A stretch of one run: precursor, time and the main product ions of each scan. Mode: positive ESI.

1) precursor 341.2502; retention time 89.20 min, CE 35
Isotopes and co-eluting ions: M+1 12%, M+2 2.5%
strong (>30%): 325.250
weak (<5%): 110.984 116.937 122.886 136.926 162.885 165.155 166.967 171.061 173.107 180.822 184.889 199.246 206.889 216.044 227.207 247.266 256.949 302.315 312.278

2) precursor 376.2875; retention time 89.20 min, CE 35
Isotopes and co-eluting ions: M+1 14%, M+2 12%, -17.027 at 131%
strong (>30%): 341.310 359.083
medium (5-30%): 135.089 171.214 191.014 195.002 227.218 234.919 243.265 263.050 281.214 287.098 291.357 310.743 313.269 335.193 344.268 345.358 349.282 358.104 367.358
weak (<5%): 133.867 246.154 249.258 276.963 292.862 309.331 323.149

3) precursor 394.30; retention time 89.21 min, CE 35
strong (>30%): 185.200 249.220 327.302 363.671 367.112 376.217 377.331
medium (5-30%): 259.237 358.033

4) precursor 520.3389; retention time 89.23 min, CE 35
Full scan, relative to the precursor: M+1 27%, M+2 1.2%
strong (>30%): 502.484
medium (5-30%): 184.097

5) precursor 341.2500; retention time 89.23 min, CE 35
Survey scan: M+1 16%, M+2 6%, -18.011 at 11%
strong (>30%): 323.362
medium (5-30%): 247.256
weak (<5%): 149.034 173.072 187.180 205.133 245.134 266.959 305.267 306.174

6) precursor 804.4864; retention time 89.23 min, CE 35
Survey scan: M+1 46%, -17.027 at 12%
strong (>30%): 787.391 788.277
medium (5-30%): 374.234 418.057 594.357 683.505 700.109 744.253
weak (<5%): 277.309 309.296 357.316 373.330 381.344 388.153 397.088 398.206 416.459 418.805 441.271 486.304 549.896 681.121 684.122 699.291 725.419 797.568

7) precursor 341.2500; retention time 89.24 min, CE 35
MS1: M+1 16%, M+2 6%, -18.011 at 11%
strong (>30%): 325.231
weak (<5%): 109.079 137.032 175.220 247.174 249.225 271.070 275.937 294.167 301.227 306.284 307.169

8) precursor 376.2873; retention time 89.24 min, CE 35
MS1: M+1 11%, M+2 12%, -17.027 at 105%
strong (>30%): 341.389
medium (5-30%): 153.117 211.057 222.847 239.032 254.976 284.031 300.775 327.190 340.662 345.195 357.915 358.712
weak (<5%): 137.048 169.049 181.011 194.026 197.925 218.117 236.851 243.206 245.882 255.757 299.347 309.024 344.230 347.245 359.446

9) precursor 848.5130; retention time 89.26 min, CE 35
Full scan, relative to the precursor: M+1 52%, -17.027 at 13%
strong (>30%): 831.321
medium (5-30%): 353.194 373.402 397.266 416.982 463.266 611.136 654.949 727.585 813.132 830.683
weak (<5%): 248.901 295.176 330.671 339.311 355.300 441.131 480.023 507.230 593.430 621.078 637.333 639.441 680.976 725.378 726.938 787.300 795.645

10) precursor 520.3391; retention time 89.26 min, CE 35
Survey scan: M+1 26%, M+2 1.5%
strong (>30%): 502.508
medium (5-30%): 184.085
weak (<5%): 430.921

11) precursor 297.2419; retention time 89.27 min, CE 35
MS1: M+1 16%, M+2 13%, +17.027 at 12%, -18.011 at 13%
strong (>30%): 279.251
medium (5-30%): 183.080 197.040 211.168 239.095
weak (<5%): 94.903 123.074 139.003 153.006 165.170 169.136 170.959 172.900 178.973 185.133 193.162 199.131 201.066 203.087 209.265 221.268 225.166 227.139 237.230 242.994 251.294 257.142 261.155

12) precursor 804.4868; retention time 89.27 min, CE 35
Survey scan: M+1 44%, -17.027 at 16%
strong (>30%): 787.477 788.370
medium (5-30%): 594.716 683.170 684.419
weak (<5%): 269.181 269.966 310.948 353.013 367.315 373.267 400.986 403.979 416.077 416.948 444.070 490.319 491.906 505.733 533.018 550.157 567.504 575.180 638.028 726.854 732.339 744.327 759.195

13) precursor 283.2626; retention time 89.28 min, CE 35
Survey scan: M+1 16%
strong (>30%): 265.203
medium (5-30%): 109.083 121.047 135.041 191.100 225.122
weak (<5%): 81.033 84.995 95.007 96.982 100.935 107.145 115.103 123.070 137.142 141.102 157.171 163.112 164.824 169.057 177.067 183.125 185.157 195.175 211.064 222.927 239.107 248.153

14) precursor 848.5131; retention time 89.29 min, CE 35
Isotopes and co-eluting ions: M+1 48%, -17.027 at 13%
strong (>30%): 831.396
medium (5-30%): 251.151 373.217 727.202
weak (<5%): 309.319 313.224 314.870 337.300 341.206 397.288 401.262 403.318 425.250 445.453 505.186 593.481 594.609 637.386 639.471 655.550 673.698 725.453 786.997 829.177

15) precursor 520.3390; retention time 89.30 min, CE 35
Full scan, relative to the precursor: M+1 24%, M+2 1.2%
strong (>30%): 502.499
medium (5-30%): 184.116
weak (<5%): 489.468

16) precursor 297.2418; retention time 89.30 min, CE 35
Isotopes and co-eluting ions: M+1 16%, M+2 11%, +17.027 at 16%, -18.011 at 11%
strong (>30%): 279.260
medium (5-30%): 183.159 197.028 211.170 225.115 239.072
weak (<5%): 109.113 123.140 135.062 151.012 153.069 169.074 193.113 199.113 203.252 209.175 219.156 221.234 227.202 233.226 237.175 241.256 243.163 251.197 255.209 256.806 260.963 280.255

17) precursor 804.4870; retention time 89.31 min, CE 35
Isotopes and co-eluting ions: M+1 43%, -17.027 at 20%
strong (>30%): 787.317 788.359
medium (5-30%): 373.072 683.201 769.252
weak (<5%): 225.121 265.109 309.312 374.359 375.280 398.368 402.001 416.353 417.006 418.313 441.394 445.541 458.672 460.294 485.259 486.295 551.332 593.654 681.382 682.261 684.460 699.315 744.370

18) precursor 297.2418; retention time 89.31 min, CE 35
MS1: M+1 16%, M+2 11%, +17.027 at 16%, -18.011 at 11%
strong (>30%): 281.174
medium (5-30%): 198.850 263.157
weak (<5%): 90.953 110.932 123.151 128.854 137.066 139.014 142.855 171.009 183.198 185.163 186.187 197.055 209.043 211.042 213.173 217.884 221.032 235.094 238.841 241.245 253.277 255.288 257.892 270.758 289.754

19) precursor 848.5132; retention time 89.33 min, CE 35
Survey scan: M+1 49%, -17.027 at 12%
strong (>30%): 831.297
medium (5-30%): 373.128 505.042 727.385 787.193
weak (<5%): 269.261 308.988 329.068 339.399 353.249 355.350 392.934 401.234 417.035 444.825 461.032 515.272 533.561 549.423 567.320 593.109 595.439 637.519 639.256 683.413 725.129 743.352 832.083

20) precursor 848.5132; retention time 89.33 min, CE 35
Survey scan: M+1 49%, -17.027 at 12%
strong (>30%): 727.927 831.309 832.342
medium (5-30%): 373.316 419.306 523.075 725.799 727.097 787.309
weak (<5%): 264.986 267.118 312.229 354.194 359.245 397.974 401.315 489.757 504.905 508.577 533.473 593.112 594.549 637.380 656.381 686.728 805.421 810.958 814.378

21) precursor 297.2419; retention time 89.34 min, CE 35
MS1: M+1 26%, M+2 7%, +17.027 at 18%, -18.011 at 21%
strong (>30%): 279.171
medium (5-30%): 197.038 211.055 225.204 237.130 239.159
weak (<5%): 110.934 126.892 139.113 151.006 153.051 165.092 179.119 183.168 185.238 193.170 199.161 203.259 221.135 227.106 233.128 241.248 243.091 251.081 253.272 255.239 261.325 280.332

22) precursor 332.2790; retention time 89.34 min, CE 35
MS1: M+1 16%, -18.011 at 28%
strong (>30%): 279.130 297.092 314.902
medium (5-30%): 106.943 122.901 129.148 155.135 183.075 190.981 199.063 209.139 238.078 241.048 245.789 254.104 255.052 257.224 265.146 266.889 268.039 283.329 305.219
weak (<5%): 163.069 175.120

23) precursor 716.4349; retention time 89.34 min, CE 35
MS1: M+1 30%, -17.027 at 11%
strong (>30%): 699.142
medium (5-30%): 308.997 417.007 595.219 613.873 699.750
weak (<5%): 224.902 251.189 264.916 267.056 299.147 311.248 313.046 353.216 373.288 403.057 415.264 419.506 449.971 507.408 523.153 548.892 551.378 593.581 640.575 649.280 679.867

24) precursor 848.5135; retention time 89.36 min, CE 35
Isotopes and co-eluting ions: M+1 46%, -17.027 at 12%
strong (>30%): 831.325 832.369
medium (5-30%): 373.326 397.089 727.141 728.122 788.310 813.454
weak (<5%): 251.112 309.118 354.273 355.155 357.073 400.268 415.245 485.352 488.912 507.330 530.141 549.441 593.003 638.546 640.226 682.329 689.190 744.052 787.268 789.565

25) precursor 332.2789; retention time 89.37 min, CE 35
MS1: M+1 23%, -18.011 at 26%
strong (>30%): 227.160 239.094 279.326 314.184 315.156
medium (5-30%): 132.916 197.167 203.118 204.887 209.153 221.098 236.890 296.148 304.268 313.182 316.704

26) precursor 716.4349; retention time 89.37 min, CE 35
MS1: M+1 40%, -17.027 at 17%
strong (>30%): 699.204
medium (5-30%): 417.243 595.134 655.272 680.843
weak (<5%): 225.236 353.260 373.307 445.211 489.301 521.324 549.273 551.157 627.775 636.656 649.129 671.705 687.576

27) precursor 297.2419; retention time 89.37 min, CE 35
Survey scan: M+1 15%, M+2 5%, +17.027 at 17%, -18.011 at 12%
strong (>30%): 281.207
medium (5-30%): 263.231
weak (<5%): 76.959 109.048 124.917 139.121 141.027 152.819 155.089 156.996 161.101 165.140 167.056 171.112 172.969 184.962 198.910 205.210 221.280 222.966 242.993 245.185 255.112 269.198 290.286

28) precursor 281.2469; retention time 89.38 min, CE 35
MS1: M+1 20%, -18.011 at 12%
strong (>30%): 245.225 263.148
medium (5-30%): 189.022 205.085 211.089 223.155 239.278
weak (<5%): 94.942 108.963 111.033 112.958 122.931 135.009 139.121 147.126 148.996 154.994 156.949 171.076 175.090 181.209 197.076 207.160 225.102 235.227 249.294 253.131 272.114

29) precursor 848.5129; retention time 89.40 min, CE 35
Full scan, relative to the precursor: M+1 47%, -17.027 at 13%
strong (>30%): 831.284 832.293
medium (5-30%): 353.339 359.157 401.002 442.288 459.243 505.213 549.726 611.121 727.296 728.184 744.273 786.958
weak (<5%): 313.198 327.214 355.655 373.094 374.186 396.936 447.468 463.478 551.881 593.576 656.127 700.272 788.320 813.409

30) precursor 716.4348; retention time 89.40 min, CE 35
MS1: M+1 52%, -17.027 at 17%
strong (>30%): 699.313
medium (5-30%): 595.180
weak (<5%): 224.975 255.262 309.108 311.318 353.152 373.163 397.273 417.064 463.296 507.334 567.440 592.908 611.300 655.164 672.379 679.442 680.161 681.416 699.996

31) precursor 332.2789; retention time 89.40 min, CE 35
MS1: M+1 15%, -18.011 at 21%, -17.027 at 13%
strong (>30%): 134.929 156.965 205.226 211.206 302.041
medium (5-30%): 138.956 186.957 223.089 225.085 240.281 250.258 261.292 314.722

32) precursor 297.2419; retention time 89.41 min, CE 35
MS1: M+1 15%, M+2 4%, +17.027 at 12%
strong (>30%): 263.154 281.235
medium (5-30%): 125.010 155.158 185.053 197.252 211.160 238.771 245.308
weak (<5%): 109.147 132.913 138.983 142.920 149.162 157.119 169.040 171.111 192.965 199.007 205.063 240.252 243.112 253.069 257.243 258.981 271.326 279.199 282.316

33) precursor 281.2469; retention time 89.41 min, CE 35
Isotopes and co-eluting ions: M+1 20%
strong (>30%): 245.188 263.258
medium (5-30%): 120.989 185.217 197.095 205.217 211.065 220.891 223.147 235.043 239.197 253.170
weak (<5%): 108.855 122.934 137.141 138.910 149.106 155.006 156.825 165.045 169.091 170.998 175.070 183.053 189.017 199.207 219.173 225.057

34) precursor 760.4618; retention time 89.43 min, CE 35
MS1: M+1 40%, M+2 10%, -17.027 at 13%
strong (>30%): 743.322
medium (5-30%): 265.251 373.090 417.100 567.330 611.214 655.378
weak (<5%): 224.955 267.214 269.146 281.095 311.315 359.161 505.407 533.144 549.156 595.126 603.006 604.156 614.424 639.302 656.376 681.056 699.361 701.892 721.919

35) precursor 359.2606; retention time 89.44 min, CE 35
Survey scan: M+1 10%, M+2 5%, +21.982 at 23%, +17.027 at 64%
strong (>30%): 341.360
medium (5-30%): 251.225 291.134 315.349
weak (<5%): 212.205 215.221 244.991 246.861 275.109 280.970 323.098 345.351

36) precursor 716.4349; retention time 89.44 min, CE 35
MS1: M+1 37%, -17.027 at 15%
strong (>30%): 699.312 700.240
medium (5-30%): 595.385
weak (<5%): 309.282 313.189 326.967 353.139 353.808 358.334 373.157 415.233 417.234 444.856 506.208 508.383 517.568 549.455 551.241 592.912 594.445 596.380 611.313 612.353 655.247 656.643 681.781 682.563 700.897

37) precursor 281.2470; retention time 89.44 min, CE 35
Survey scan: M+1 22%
strong (>30%): 245.208 263.226
medium (5-30%): 81.044 109.083 119.134 135.037 196.901 223.212
weak (<5%): 96.857 105.043 113.082 133.127 171.116 179.062 193.008 199.253 217.076 221.270 235.140 250.215 253.053 264.960 265.907

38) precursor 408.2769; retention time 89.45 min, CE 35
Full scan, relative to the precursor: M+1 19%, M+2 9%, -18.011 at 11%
strong (>30%): 341.262 343.039 355.225 372.876 390.050 390.853
medium (5-30%): 166.963 173.013 194.933 197.077 201.222 211.134 225.071 259.239 295.946 323.363 329.977 337.108 358.686 362.366 376.419 377.388 386.064
weak (<5%): 141.137 267.234

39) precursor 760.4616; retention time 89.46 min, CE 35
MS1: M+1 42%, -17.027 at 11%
strong (>30%): 743.346
medium (5-30%): 636.930 639.227
weak (<5%): 225.117 308.837 359.396 373.053 403.251 417.182 447.007 479.175 523.104 549.610 593.094 638.550 655.287 699.451

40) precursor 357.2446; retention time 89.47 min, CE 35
strong (>30%): 341.241
medium (5-30%): 247.147 251.203 265.171 323.387
weak (<5%): 133.021 135.011 151.007 187.214 188.835 217.095 233.218 233.965 296.266 315.043 326.190 341.873

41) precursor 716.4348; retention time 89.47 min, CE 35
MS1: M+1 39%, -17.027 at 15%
strong (>30%): 699.211 700.296
medium (5-30%): 595.433 596.324 611.413
weak (<5%): 234.069 250.139 264.859 313.255 373.285 374.374 397.201 416.680 417.281 445.357 506.041 523.221 524.260 549.248 568.360 575.533 593.865 612.653 637.154 638.362 661.070 680.448 689.704

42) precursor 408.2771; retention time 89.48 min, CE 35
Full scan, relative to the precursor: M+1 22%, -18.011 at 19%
strong (>30%): 172.838 207.045 318.957 355.266 359.304 377.180 389.779 390.671
medium (5-30%): 135.064 147.095 155.932 168.988 201.062 245.008 263.176 265.244 277.332 287.037 313.335 323.400 339.204 343.305 360.148 366.300 373.068 374.100 391.392 399.470

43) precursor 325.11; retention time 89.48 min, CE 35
strong (>30%): 268.151 269.216 288.965
medium (5-30%): 212.165 247.213 257.816 271.277 307.211
weak (<5%): 92.006 118.943 120.966 130.849 163.119 181.114 185.222 211.060 213.217 217.264 224.887 272.042 279.240 284.142 297.247 308.885

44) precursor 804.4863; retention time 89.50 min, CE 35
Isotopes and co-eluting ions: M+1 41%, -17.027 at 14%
strong (>30%): 787.289
medium (5-30%): 507.053 683.355
weak (<5%): 263.106 264.899 278.948 313.024 339.265 353.293 357.229 373.394 375.107 416.456 417.114 441.239 445.260 446.866 460.733 463.231 489.329 505.148 549.222 567.249 611.163 655.421 699.275 743.318 768.899

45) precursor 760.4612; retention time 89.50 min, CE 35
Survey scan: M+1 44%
strong (>30%): 743.228
medium (5-30%): 373.220 639.239
weak (<5%): 225.110 249.287 255.139 271.324 315.220 321.088 327.206 330.266 352.858 373.877 396.919 402.929 415.313 416.924 441.090 445.462 446.975 489.229 546.451 551.435 624.378 636.773 655.392 699.246 724.992

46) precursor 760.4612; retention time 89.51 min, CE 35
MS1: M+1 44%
strong (>30%): 744.404
medium (5-30%): 640.315 655.812 743.719
weak (<5%): 263.073 265.999 312.364 313.171 366.894 374.128 417.135 418.016 444.851 445.981 530.408 555.196 611.230 638.243 699.999 720.236

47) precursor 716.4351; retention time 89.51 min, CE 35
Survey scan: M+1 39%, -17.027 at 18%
strong (>30%): 699.259 700.387
medium (5-30%): 264.905 375.315 505.282 595.187 596.262 655.623 676.078
weak (<5%): 309.213 373.281 397.261 418.336 419.457 550.177 594.220 656.625

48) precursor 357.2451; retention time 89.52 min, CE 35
strong (>30%): 251.247 341.351
medium (5-30%): 265.247
weak (<5%): 108.902 120.898 142.920 227.147 233.148 247.300 323.129

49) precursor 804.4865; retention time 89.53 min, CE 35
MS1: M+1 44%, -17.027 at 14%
strong (>30%): 787.298
medium (5-30%): 329.124 683.395
weak (<5%): 253.320 265.239 295.178 311.905 312.845 314.985 327.309 352.957 358.994 373.237 374.723 397.335 458.724 551.420 593.220 611.460 636.819 699.076 743.476

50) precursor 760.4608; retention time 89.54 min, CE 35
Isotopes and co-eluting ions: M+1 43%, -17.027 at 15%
strong (>30%): 744.398
medium (5-30%): 640.394
weak (<5%): 219.039 224.866 265.285 314.308 357.053 373.311 397.348 399.094 414.840 508.501 534.727 550.647 594.328 612.280 622.396 638.380 656.179 700.300 743.315

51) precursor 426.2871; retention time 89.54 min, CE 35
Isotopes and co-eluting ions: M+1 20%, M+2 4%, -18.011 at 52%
strong (>30%): 408.365 409.129 417.480
medium (5-30%): 167.793 195.121 259.285 281.254 290.172 295.136 314.051 326.374 328.734 330.266 380.257 380.918 383.258 384.847 411.457

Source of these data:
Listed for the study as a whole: food metagenome, blank sample
Instrument: LTQ-FT (Thermo Fisher Scientific)
Run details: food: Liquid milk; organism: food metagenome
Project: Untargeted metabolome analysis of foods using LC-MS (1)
